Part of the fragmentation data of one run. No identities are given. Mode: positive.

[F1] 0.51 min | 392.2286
97.1090 18
99.1020 23
101.0927 9
109.1177 9
111.0817 11
112.9989 22
115.0205 13
123.1352 9
125.1013 7
127.0817 8
139.0312 8
141.1170 6
149.0717 11
153.1314 7
157.1025 27
167.0492 6
169.1828 11
171.0796 9
185.1816 4
206.1376 5
219.1442 5
262.2180 10
279.2660 7
280.2465 9
295.0975 5
304.2375 5
315.1701 5
329.2568 14
332.2139 12
334.2525 5
341.2935 6
347.2229 7
357.1868 32
373.0624 9
374.2352 44
375.1537 100

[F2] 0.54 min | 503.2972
123.0697 11
177.1936 7
221.0648 11
252.9719 7
255.0447 10
264.3102 10
281.0835 12
283.0953 10
286.2231 13
297.1889 12
299.1200 7
313.1785 8
345.1842 7
359.1707 7
371.0915 20
373.2280 26
383.2314 17
399.2513 7
403.1377 7
405.1349 23
415.3248 21
426.2358 6
427.4052 7
431.1134 8
439.2878 10
440.2886 14
443.3762 23
445.2975 14
457.3150 14
458.3965 9
459.2624 17
467.1593 12
468.2625 33
471.2861 8
485.1714 94
486.3218 100

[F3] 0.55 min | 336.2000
95.0905 6
97.1327 13
99.0943 11
101.0998 13
109.1218 7
113.0405 11
115.1403 15
123.1176 10
124.0685 5
131.0322 7
138.1557 5
152.0340 5
157.1527 8
159.0053 4
164.0786 5
169.1588 6
171.0477 6
179.1751 4
181.0591 5
204.0719 5
218.1485 4
222.2121 7
247.2404 4
248.2103 5
249.1681 8
269.1849 6
273.2120 5
276.1084 16
277.2056 6
278.1905 12
290.2237 15
300.2249 15
301.1736 16
308.2026 5
318.1502 100
319.1219 73

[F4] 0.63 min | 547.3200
123.0704 7
275.1600 7
285.2626 10
303.1904 8
305.2341 7
327.2796 9
328.2436 8
345.2984 13
357.2620 8
359.4335 9
361.2592 7
373.3189 8
399.2547 9
415.3970 7
416.6899 9
417.3402 50
427.2381 11
431.3331 8
433.2701 8
449.1808 13
459.3742 14
470.3251 15
471.3242 10
473.3800 7
484.4201 7
487.3521 40
489.2501 21
494.4006 9
501.4252 11
503.2607 15
511.3594 17
512.2239 31
528.5056 16
529.4475 100
530.3334 78
538.6958 9

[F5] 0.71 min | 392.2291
93.1173 5
95.1151 5
99.1165 24
101.0294 8
109.1253 6
111.1197 9
113.0919 24
115.0957 12
123.1559 9
125.0942 7
141.1248 10
149.0410 11
150.0767 5
153.0539 6
157.0526 29
167.1860 6
169.1195 10
171.0963 7
229.2226 4
262.2150 7
279.2198 8
280.2066 10
315.2626 8
317.3375 5
318.1861 5
325.3327 6
329.2274 9
330.2314 5
332.1790 8
334.2066 5
341.2833 5
347.2893 7
356.1606 8
357.2437 34
374.3342 52
375.1889 100

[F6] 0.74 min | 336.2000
97.0333 17
99.1019 16
101.1081 26
109.1410 7
111.1337 9
113.0914 6
115.1169 19
121.0767 4
123.0616 16
137.0802 5
141.0715 7
162.1585 6
164.0800 5
169.1626 4
179.0941 6
191.0802 5
204.1799 5
222.1303 8
231.1494 5
248.2982 10
264.3249 6
269.1786 6
273.2084 6
275.3160 5
276.3409 12
277.2286 6
278.0827 14
280.2145 8
285.2656 9
290.1844 9
294.0566 8
300.2000 7
301.2453 19
308.2109 6
318.1964 100
319.2204 54

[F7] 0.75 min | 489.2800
123.1222 9
213.1954 7
245.2685 6
253.2028 7
255.1291 6
269.2498 8
281.2356 11
283.1505 11
297.1185 9
299.2972 11
330.0184 6
331.2442 9
345.3646 6
357.3114 9
359.2213 22
369.2719 19
375.1490 7
385.1539 9
391.2831 10
399.2105 6
401.2829 20
412.2728 10
414.2738 9
415.3055 12
426.3810 14
429.3230 18
431.3332 21
443.3615 10
444.3958 12
445.3961 9
453.3801 19
454.3571 33
471.2425 94
472.2633 100
478.0504 16
480.8531 84

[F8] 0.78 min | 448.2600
99.0498 19
100.8495 7
109.0513 12
111.0573 10
113.0031 13
115.0623 14
123.1239 14
125.0448 8
127.1035 5
137.0765 5
139.0927 6
141.0322 12
143.1893 4
155.1287 7
157.0048 19
169.0122 32
171.0648 5
186.9674 7
204.2043 13
229.0858 6
243.0938 4
301.1490 6
318.1904 29
357.1504 5
371.2334 13
381.2998 7
385.1978 15
388.2172 6
397.1355 6
403.1713 11
412.3306 4
413.3012 41
429.2972 6
430.3676 23
431.2575 100
432.1013 6

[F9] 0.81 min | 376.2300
97.0322 10
99.0396 34
101.0991 4
109.0655 5
111.1296 6
113.0080 11
115.0985 8
127.1037 3
135.1583 3
137.1636 3
138.9663 3
141.0864 5
153.1745 3
155.1806 3
157.0368 50
169.1174 6
171.0948 3
183.1378 4
194.8379 2
203.1468 3
215.1070 5
229.1392 2
241.2412 3
246.2495 4
271.2933 2
299.0967 8
301.2107 3
313.2740 7
316.0968 7
325.1382 3
331.2548 7
340.1401 2
341.1649 40
357.3432 4
358.3385 16
359.1910 100

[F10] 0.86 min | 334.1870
99.0595 15
101.0948 22
109.1185 6
111.0865 6
113.1064 17
115.0636 21
123.1354 7
125.0738 6
139.1105 9
141.1706 5
143.0968 4
149.1193 11
153.1198 7
157.1326 28
165.0761 4
167.2013 10
169.1823 22
170.9939 24
187.0619 6
203.0944 5
204.1245 4
215.2756 6
227.0797 4
231.1456 3
257.2152 7
259.1273 3
262.2048 3
264.2641 3
267.2289 4
271.1288 7
274.0657 5
276.2413 5
289.0474 3
299.2711 16
316.3547 28
317.1443 100

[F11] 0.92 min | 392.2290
97.0767 15
99.0486 26
101.0838 7
109.1253 7
113.0473 32
115.0574 12
123.1535 11
125.1465 7
127.0209 7
137.0729 4
139.0728 7
141.1245 8
149.0448 11
157.0805 18
166.9783 6
169.1736 9
171.1062 5
185.1250 4
187.1663 5
219.1275 4
262.1225 11
263.1617 4
279.1841 5
280.1855 7
315.1646 6
325.1645 6
329.1532 12
332.2396 7
333.2802 5
341.2690 13
347.2459 7
356.3271 9
357.1358 33
373.2870 10
374.3281 44
375.2148 100

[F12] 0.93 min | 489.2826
123.1624 7
169.1063 6
237.0615 6
243.0168 10
255.0823 7
270.2650 6
281.1263 7
283.1701 9
285.2689 6
317.2142 5
319.2849 6
327.3726 7
329.1907 6
357.1292 7
359.2896 14
369.2271 9
375.1983 6
385.2216 12
391.1271 9
395.3845 6
401.2458 19
412.2473 6
413.3323 6
414.3393 6
415.2277 9
426.3213 8
429.2548 20
431.3544 14
443.3452 10
445.2730 23
453.3784 15
454.3184 32
471.2008 100
472.2346 93
477.7364 8
480.8318 82

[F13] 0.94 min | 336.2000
73.1016 3
97.1365 13
101.0445 9
113.0536 7
115.1134 18
123.1268 13
131.0786 3
143.1165 4
153.0465 4
157.1772 4
164.1033 4
167.1385 4
171.1320 4
185.1369 4
206.2515 5
209.1281 3
218.2266 4
222.2434 12
230.1193 4
258.2632 4
262.1523 4
264.2337 4
269.2905 4
274.2824 11
275.1649 3
276.1848 9
277.2478 3
278.3374 8
285.2271 7
290.2400 4
291.1714 6
294.2260 3
300.2091 12
301.1466 11
318.2083 100
319.2347 44

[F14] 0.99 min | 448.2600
97.0699 11
99.0053 12
109.1228 13
111.1233 6
113.0823 14
115.1164 14
123.0881 19
125.0991 6
127.0613 6
137.0881 6
139.0831 6
141.1064 12
153.0505 4
157.0402 17
165.1328 5
169.0716 30
171.1922 6
185.1984 4
187.1028 7
204.1556 8
229.1466 7
243.1557 4
301.1956 8
318.1814 30
371.1744 18
381.3296 6
385.1794 11
388.2000 5
395.1853 5
397.2404 6
403.1690 9
413.0832 30
429.5001 8
430.3620 24
431.2398 100
432.1936 5

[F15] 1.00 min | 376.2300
97.0978 13
99.1024 40
101.0650 5
111.0879 7
113.1057 9
115.0334 6
123.0854 9
125.0858 5
127.1483 2
139.0697 4
141.1596 5
151.1668 2
155.1412 3
157.0336 58
165.1736 2
169.0902 7
171.1396 4
181.1849 4
185.0068 3
193.1537 2
211.0099 2
215.1809 4
246.2847 6
255.1254 2
285.1805 3
299.1055 10
301.1883 4
313.1891 7
316.1873 5
325.2329 3
330.2721 3
331.2249 6
341.1515 44
358.3797 20
359.1775 100
359.8997 3

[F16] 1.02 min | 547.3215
123.0897 8
125.1273 8
153.0685 10
169.1657 7
209.1547 7
227.1146 9
257.3129 7
265.2573 8
343.2371 9
347.1879 8
357.1924 15
359.3069 7
361.2753 10
362.3093 8
401.1294 11
405.2620 11
417.2254 67
427.2252 15
429.2723 7
433.2080 8
447.2278 8
448.9732 22
459.2445 26
470.2988 14
471.3099 11
487.1683 35
489.2395 22
494.3476 8
501.3640 12
503.0793 17
511.3221 11
512.2915 47
528.6879 25
529.3550 100
530.2277 68
538.7275 13

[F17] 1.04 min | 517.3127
123.0844 10
183.1132 11
195.1105 13
197.1665 9
212.9263 13
253.1901 14
255.0905 30
269.1675 12
300.2948 19
311.0113 21
313.3373 9
325.2998 9
327.2578 12
329.0976 25
385.2825 23
387.2332 46
397.2382 24
401.3101 10
417.2394 10
419.1080 26
429.3058 18
440.3988 12
441.2732 12
443.2563 15
454.2948 13
455.3579 11
457.3055 36
459.2239 18
471.3244 12
472.3817 9
475.2406 12
481.3837 17
482.3932 32
485.2170 15
499.2633 97
500.3172 100

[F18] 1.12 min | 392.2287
97.0692 23
99.0572 32
101.0783 14
109.0862 11
111.0785 9
113.0677 31
123.0050 15
127.0813 7
131.1435 6
137.0907 6
141.0899 6
149.0463 12
153.1420 8
157.1332 31
167.1227 7
169.0588 12
181.1602 7
219.2141 5
245.1634 5
262.2230 8
279.2751 5
280.2484 16
315.2524 7
317.1469 5
329.2213 8
332.2990 9
333.1984 5
334.2422 5
341.2426 7
346.4113 7
347.2930 11
357.2889 47
373.4009 16
374.3707 52
375.2238 100
392.2338 10

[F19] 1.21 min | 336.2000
111.1458 8
123.0148 18
124.0216 4
127.0925 4
131.0646 11
138.1727 3
141.1205 6
148.9897 3
159.1343 5
163.1489 3
165.1261 6
169.2109 5
183.1762 3
188.2072 5
195.2018 4
206.2288 4
218.0792 4
222.1539 9
248.2498 6
249.2358 4
258.2536 3
261.1397 3
269.1140 3
273.1553 5
274.1817 7
276.1357 12
278.2020 8
280.3277 3
285.3106 4
290.3208 11
291.2132 6
293.6797 4
300.2299 7
301.1414 19
318.2081 100
319.1850 52

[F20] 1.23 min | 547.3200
123.1125 11
169.1501 10
255.1396 11
267.1801 12
281.1757 10
342.3420 10
343.1671 10
347.3167 12
357.2656 17
359.3033 13
361.2302 15
373.2662 11
377.2672 13
389.3225 10
417.2942 57
427.2304 14
433.3070 12
443.3449 19
445.2820 12
449.1092 28
459.3395 24
469.4001 11
470.2921 16
471.2698 15
473.4246 18
485.2890 11
487.1731 43
489.3493 37
501.4347 17
503.1416 37
511.2243 19
512.2762 54
515.2124 11
528.7290 38
529.4185 97
530.3098 100

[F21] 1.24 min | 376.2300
97.0575 12
99.0214 38
101.0701 5
109.0594 4
111.0271 8
113.0936 10
115.0924 8
121.1311 3
123.1339 8
125.0256 6
127.1524 4
135.1411 3
139.0558 4
141.0615 7
155.1404 7
157.0514 59
165.1489 4
169.1159 9
171.0854 6
181.1391 5
195.1613 2
199.1664 2
213.2578 2
215.1058 5
229.1522 3
246.1919 7
257.0683 2
281.2244 2
299.1464 6
313.3040 5
316.2615 6
330.3179 3
331.2772 7
340.2597 4
341.1649 50
359.1837 100

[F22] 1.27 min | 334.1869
97.0842 26
101.0987 32
109.1374 16
111.1420 10
113.0826 33
125.1051 4
127.1043 6
129.1558 6
149.1019 15
153.1954 6
157.0405 23
167.1599 17
169.0931 38
171.1014 26
181.1638 4
187.1192 6
204.0663 17
215.2198 8
218.2510 5
225.0391 5
243.1761 5
247.3080 6
251.2634 4
257.2099 5
259.2255 8
267.1369 5
271.1994 12
274.1701 4
276.2648 5
283.1920 6
288.1778 6
289.2959 5
299.0518 32
306.1081 8
316.1841 45
317.2556 100

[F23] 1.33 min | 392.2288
97.0909 14
99.0713 20
101.0637 10
109.1376 8
113.0517 18
115.1392 12
123.0761 10
125.1270 8
127.1395 8
137.0862 7
141.1456 9
149.1494 8
150.1032 5
151.1085 5
157.0527 24
167.2160 6
169.1784 6
171.1131 6
183.1978 5
185.1599 6
227.0563 5
245.1532 4
262.1939 7
280.2237 7
315.2353 5
317.0882 5
329.2687 13
332.3160 9
341.2725 9
346.4227 6
347.3490 7
348.1566 5
357.2161 33
373.4378 7
374.3207 44
375.2258 100

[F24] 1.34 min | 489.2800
123.0512 9
179.0811 7
197.0946 11
209.1085 7
211.1244 7
223.1324 11
254.9922 12
257.0420 8
285.2047 8
317.2408 7
357.1967 14
359.2612 32
369.2623 10
371.1474 9
375.1839 8
377.2039 7
384.2444 6
389.2253 6
391.0813 19
398.8638 8
401.2919 17
412.2467 11
415.1876 12
426.2721 12
427.8123 8
429.2256 27
431.3029 18
443.3430 20
444.3615 11
445.4490 10
447.3721 7
453.3534 14
454.2967 28
471.2101 98
472.2278 100
477.9583 7

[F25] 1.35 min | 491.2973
99.1367 8
113.1166 21
115.1471 7
121.1336 6
123.0867 21
127.1153 10
137.0766 9
139.1114 8
141.1877 8
155.1039 7
157.0574 30
169.1299 12
171.1477 8
181.1579 7
187.1544 6
193.1097 6
213.1679 6
229.0254 6
246.2986 8
301.1665 8
319.2097 12
361.2371 8
362.3246 50
403.6909 8
415.3419 13
417.3400 7
425.4609 6
429.3775 18
432.3246 34
447.3213 7
448.1935 7
456.0810 13
457.2723 53
473.4545 20
474.4312 58
475.2747 100

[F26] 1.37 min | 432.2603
99.1247 5
123.1406 4
154.1749 3
157.1557 4
205.1221 4
225.1886 3
227.1853 3
249.1217 4
257.0248 6
261.0514 4
271.1660 3
277.3193 4
303.3111 5
305.3010 5
312.3300 3
313.2648 8
319.0852 6
321.0764 9
323.0376 4
327.2087 3
345.3121 4
351.1581 3
355.3078 6
356.2758 4
359.2603 8
370.2372 5
373.1709 18
375.2640 9
387.1999 6
388.1349 4
389.2915 8
391.2770 4
397.2642 8
398.1902 19
415.2807 84
416.2650 100

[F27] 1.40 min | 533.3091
123.1450 9
229.1093 7
255.0562 10
284.7939 8
311.1966 7
327.2863 9
331.1581 7
343.2050 9
345.2191 7
359.2069 9
363.1686 10
387.3427 6
389.2540 7
401.2461 9
403.3624 28
413.2624 7
433.3964 12
435.2310 9
445.1216 18
456.2534 11
457.3094 13
459.3808 6
470.3569 7
471.3904 7
473.3139 32
475.4040 25
487.5088 8
489.2205 15
497.3012 7
498.2636 29
501.3052 7
515.3528 100
516.2875 88
521.9502 8
524.9231 54
533.3028 53

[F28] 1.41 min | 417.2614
95.1070 3
97.0852 6
99.0151 10
101.0777 3
111.0532 5
113.0322 5
123.0658 9
125.0822 3
137.0806 2
139.0851 3
153.0395 3
157.0395 7
165.0366 4
167.1612 4
169.0428 5
171.1555 3
179.1920 3
195.1505 3
197.1160 2
213.1274 2
227.2213 2
255.2692 2
288.0906 3
299.1710 2
330.2335 3
337.1823 2
341.1054 13
343.1628 3
355.1989 11
358.0809 5
365.2448 3
367.2618 4
373.1464 12
383.1016 31
400.3896 20
401.2081 100

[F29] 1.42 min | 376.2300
95.1207 3
97.0793 11
99.0559 33
101.0843 3
113.1550 9
123.1305 6
125.0784 4
127.1365 2
137.0782 3
139.1562 3
141.0824 5
149.1919 2
153.0970 2
155.1558 3
157.0496 48
169.1584 8
171.1427 3
183.1153 3
193.2227 2
195.1653 3
215.0673 4
241.2204 3
246.2177 3
257.1077 2
271.2389 2
299.1566 9
301.1688 3
302.2043 2
309.2165 2
313.1700 7
325.2474 3
331.1844 7
341.2266 42
357.3380 4
358.2556 21
359.1855 100

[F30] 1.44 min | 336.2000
115.0096 15
123.0851 14
127.0794 4
131.0232 12
137.0843 4
138.1710 6
139.0894 4
141.1654 3
157.1302 6
159.1517 5
177.2022 3
179.1417 3
189.2126 4
201.1702 7
204.2099 3
240.1903 3
242.2886 4
243.2453 4
247.2708 3
248.2777 9
251.1670 4
259.2091 3
261.1421 4
273.1413 8
276.2541 10
277.2639 8
278.1909 9
285.1757 5
290.2287 11
291.2145 8
294.2397 5
300.0982 13
301.1510 16
308.3228 8
318.1888 100
319.2365 51

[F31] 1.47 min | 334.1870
97.0670 23
101.0831 38
109.1225 19
113.1400 27
115.1347 18
126.9382 9
131.1746 7
139.0816 9
141.1654 7
149.1209 22
153.0176 4
155.1647 10
157.1055 22
165.1748 4
167.0813 22
169.1413 26
171.0578 24
187.0733 4
189.1070 4
204.1886 11
215.2108 19
216.1400 5
241.1747 5
257.1684 8
259.2344 5
271.2029 7
274.2506 8
276.1412 4
289.1761 3
293.0645 6
298.0618 4
299.1606 20
306.3011 5
314.8227 5
316.2694 44
317.1652 100

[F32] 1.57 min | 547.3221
169.1281 11
271.0641 11
275.0833 8
277.1106 9
286.1805 12
289.0767 8
301.1784 12
328.2526 8
329.1358 8
331.1801 8
335.2298 8
341.2605 11
357.2724 15
361.1355 11
387.2525 9
415.1849 9
417.3199 48
433.2237 11
443.2668 10
445.1803 8
449.0689 24
459.3205 25
470.1295 12
471.2165 17
472.0507 9
483.5506 13
487.2566 40
489.3184 28
501.3586 17
503.3475 17
511.6860 28
512.3234 47
528.6743 28
529.4413 100
530.2781 68
547.3169 60

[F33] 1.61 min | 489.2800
123.0634 14
169.1392 7
211.1366 10
223.0463 8
227.1407 14
255.0384 8
283.1359 10
285.2494 8
299.2117 7
301.0352 12
319.2552 7
343.2203 7
357.3488 9
359.2401 28
369.1172 11
377.1785 7
391.0972 15
399.3648 9
401.0145 10
412.2387 8
415.2531 7
425.3095 8
426.3268 11
429.2051 32
431.2390 13
433.0299 11
443.2579 14
444.2115 9
445.1990 17
453.3340 10
454.2106 23
458.9583 8
471.2597 93
472.2048 100
477.7953 8
480.8252 56

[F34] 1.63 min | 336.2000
95.0982 6
97.1213 7
99.1350 8
115.0468 20
123.1199 8
131.0725 8
141.0980 4
149.1617 4
157.0743 10
159.1088 5
164.1473 5
169.0710 12
172.9071 6
181.1717 5
189.1094 4
191.1679 5
221.1517 5
222.2267 5
248.0748 14
262.3062 7
263.1677 4
269.2897 9
272.3008 4
273.2285 12
276.0842 28
278.3097 8
285.0003 17
291.1856 8
292.1503 7
294.0547 11
300.1707 16
301.1684 19
308.2444 5
318.1671 100
319.1024 39
319.7589 4

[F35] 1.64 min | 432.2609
113.0728 5
115.1041 4
137.0834 4
139.9697 4
153.1506 4
156.9504 7
193.1002 4
201.2411 4
213.1015 5
230.1879 5
233.2245 5
247.1039 4
249.1973 4
303.1060 11
313.3276 6
320.8903 8
323.0960 7
329.2597 4
333.3106 4
334.9090 4
345.3279 8
355.9368 6
369.3752 8
370.2626 5
373.1678 11
375.3387 12
382.2936 5
387.2004 10
388.3279 5
389.2412 12
397.2745 10
398.2197 12
405.3564 4
414.4006 4
415.2972 81
416.2335 100

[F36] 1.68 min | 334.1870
95.1064 4
97.1077 30
99.0859 29
101.0779 31
109.0704 14
111.0969 12
113.0288 24
115.1507 22
123.1483 8
125.1449 10
127.1356 6
131.1327 10
137.1273 5
139.1412 5
149.1130 21
153.1459 5
157.1364 8
167.1570 11
169.1052 25
171.1453 18
183.1635 5
187.1806 5
204.1037 6
211.1843 10
215.2494 11
229.1734 6
241.2525 5
246.2643 4
259.1610 5
271.1921 6
274.1089 7
276.2369 8
289.2253 8
299.0115 24
316.2498 49
317.1743 100

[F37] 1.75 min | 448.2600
97.0491 10
99.0185 11
101.0415 7
109.0728 10
111.0257 8
113.0310 10
115.0603 14
123.0377 16
125.1116 6
127.0423 6
137.1444 4
139.1008 7
140.9933 10
151.0634 4
153.1495 4
155.1185 5
157.0176 15
165.1501 4
169.0722 24
171.1523 6
183.1557 4
187.1582 5
204.0750 6
229.1083 5
301.1559 4
318.1439 27
371.1250 16
381.1786 7
385.1857 12
395.2414 5
397.2618 9
403.2604 7
413.1299 36
429.2965 7
430.2640 25
431.1916 100

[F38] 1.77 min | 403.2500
97.1264 6
99.1066 6
109.0988 6
123.0951 5
151.1032 6
169.0403 6
181.1595 6
197.0408 9
209.1269 5
227.1189 6
255.1518 8
259.1385 6
269.1862 6
271.1177 19
273.1523 6
275.2350 8
283.2252 41
305.1207 10
315.2725 10
321.2487 6
326.2329 9
329.2591 42
339.2582 8
340.3265 12
341.3133 9
343.2318 23
345.3372 9
357.3218 22
358.3127 11
359.1110 9
361.3324 7
367.2927 15
368.2945 17
384.3712 20
385.2518 96
386.2076 100

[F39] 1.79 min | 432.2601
99.1310 4
111.1319 4
113.1128 5
123.1035 8
141.0247 3
153.1257 3
219.1500 3
275.2310 5
291.0053 3
303.1603 4
311.0884 4
313.2595 4
319.1453 5
320.8920 7
322.9594 5
328.2144 3
329.2008 3
335.0623 6
345.1846 8
351.3890 3
356.2806 6
357.2229 5
361.1833 3
369.2859 3
370.1923 3
373.1196 21
375.2843 7
382.3555 3
387.1795 7
388.3591 4
391.3273 6
397.2506 7
398.2888 20
405.3182 4
415.2480 66
416.2418 100

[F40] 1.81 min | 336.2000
95.1318 7
99.0903 11
101.0305 15
109.0979 5
113.0927 5
115.1297 23
121.1619 6
131.0146 8
139.0717 5
141.0512 6
157.0374 5
164.0758 5
171.1353 4
178.1414 5
185.2142 6
201.1849 7
204.1418 10
222.1273 9
243.2605 5
254.8182 6
269.2210 5
273.1742 5
276.1694 27
277.1581 9
278.1872 12
285.2132 11
290.2399 7
291.1409 7
294.0674 8
300.1550 8
301.2132 13
308.2223 4
317.2922 6
318.2269 100
319.1128 70
319.8967 5

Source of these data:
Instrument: LTQ Velos ETD
This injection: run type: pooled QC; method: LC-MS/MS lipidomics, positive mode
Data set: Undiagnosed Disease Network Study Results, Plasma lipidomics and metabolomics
